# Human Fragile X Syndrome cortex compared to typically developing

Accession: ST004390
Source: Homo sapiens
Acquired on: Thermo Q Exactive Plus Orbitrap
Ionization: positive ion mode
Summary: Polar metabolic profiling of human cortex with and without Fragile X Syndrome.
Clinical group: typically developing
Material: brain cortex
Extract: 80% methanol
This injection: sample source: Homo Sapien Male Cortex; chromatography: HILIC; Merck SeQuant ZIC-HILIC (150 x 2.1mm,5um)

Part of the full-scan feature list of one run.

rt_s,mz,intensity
580,338.076,8.9e4
580,291.149,8.1e4
580,171.100,7.5e4
580,206.066,6.6e4
580,126.092,6.5e4
580,81.045,5.0e4
580,126.055,4.8e4
580,268.103,4.7e4
582,176.962,4.6e5
582,217.082,3.6e5
582,203.007,2.6e5
582,219.134,2.5e5
582,459.902,2.0e5
582,144.102,1.4e5
582,161.980,1.3e5
582,592.808,1.1e5
582,259.957,1.0e5
582,481.884,8.0e4
582,97.029,7.0e4
582,565.673,5.8e4
582,134.118,4.9e4
583,336.894,2.4e5
583,661.059,1.5e5
583,244.093,1.1e5
583,712.293,8.4e4
583,133.101,5.3e4
585,144.982,5.7e5
585,146.980,2.6e5
585,209.059,2.4e5
585,594.560,1.1e5
585,677.637,8.6e4
585,158.951,7.4e4
585,578.678,7.2e4
585,125.071,6.4e4
586,290.146,5.9e5
586,248.088,4.0e5
586,416.860,2.8e5
586,660.772,2.2e5
586,306.095,2.0e5
586,256.928,1.9e5
586,621.820,1.7e5
586,593.309,1.1e5
586,203.066,7.4e4
586,107.071,7.0e4
586,234.153,5.7e4
586,240.142,5.1e4
588,621.318,4.6e5
588,109.029,1.8e5
588,679.353,1.3e5
588,679.495,1.0e5
588,212.087,8.2e4
588,286.958,6.3e4
588,830.673,4.8e4
588,136.084,4.6e4
589,621.694,2.2e5
589,131.118,2.1e5
589,578.427,1.6e5
589,438.842,1.1e5
589,566.300,8.1e4
589,279.101,5.7e4
591,594.309,2.2e5
591,267.064,2.0e5
591,380.131,8.6e4
591,89.071,6.3e4
591,124.076,5.2e4
592,710.220,5.5e5
592,262.139,2.8e5
592,245.057,2.6e5
592,594.434,1.5e5
592,664.806,1.0e5
592,161.096,5.5e4
594,119.086,5.8e5
594,134.027,5.5e5
594,709.791,5.1e5
594,324.059,2.2e5
594,278.994,1.2e5
594,110.060,6.4e4
595,219.005,3.5e5
595,660.915,2.5e5
595,660.628,2.4e5
595,273.037,2.2e5
595,447.067,2.1e5
595,112.051,1.3e5
595,357.055,1.2e5
595,213.094,6.6e4
595,156.102,5.6e4
596,214.091,5.7e5
596,260.197,5.3e5
596,104.116,4.7e5
596,621.569,3.6e5
596,104.095,3.0e5
596,621.193,2.9e5
596,709.647,2.3e5
596,578.302,2.3e5
596,594.183,2.2e5
596,710.506,2.1e5
596,414.884,1.9e5
596,593.184,1.8e5
596,664.673,1.7e5
596,828.421,1.5e5
